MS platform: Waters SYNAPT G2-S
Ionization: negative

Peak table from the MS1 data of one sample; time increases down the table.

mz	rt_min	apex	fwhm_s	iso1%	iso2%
522.202	4.53	8.5e2	9	36	-
866.421	4.53	4.8e2	4	-	-
388.109	4.53	4.5e2	4	-	-
509.224	4.53	4.0e2	5	-	-
271.157	4.53	3.6e2	9	-	-
177.000	4.53	2.3e2	5	-	-
387.166	4.55	1.7e3	5	26	-
551.271	4.55	1.3e3	5	-	-
403.160	4.55	1.3e3	5	29	-
135.008	4.55	9.9e2	16	-	-
171.102	4.55	8.9e2	6	-	-
433.113	4.55	8.8e2	7	33	-
431.191	4.55	8.1e2	6	-	-
297.039	4.55	5.3e2	9	-	-
742.236	4.55	5.2e2	4	-	-
234.972	4.55	4.8e2	14	-	-
153.091	4.55	3.6e2	6	-	-
404.172	4.55	3.3e2	9	-	-
428.170	4.55	2.9e2	7	-	-
349.186	4.55	2.9e2	9	-	-
535.110	4.55	2.4e2	33	-	-
383.171	4.56	4.5e3	5	18	-
473.073	4.56	2.6e3	7	29	-
455.277	4.56	1.7e3	5	-	-
535.239	4.56	1.5e3	5	28	-
637.141	4.56	1.0e3	26	37	17
267.123	4.56	8.8e2	7	-	-
493.232	4.56	6.0e2	5	-	-
116.928	4.56	2.8e2	16	-	-
349.165	4.56	2.7e2	12	-	-
463.124	4.56	2.5e2	16	-	-
142.123	4.58	3.9e3	5	-	-
435.224	4.58	3.8e3	5	30	-
505.099	4.58	2.6e3	6	32	-
411.189	4.58	2.1e3	5	-	-
457.187	4.58	1.8e3	4	-	-
329.066	4.58	1.3e3	5	-	-
319.139	4.58	1.1e3	6	-	-
321.010	4.58	1.1e3	37	19	-
286.038	4.58	1.1e3	5	20	-
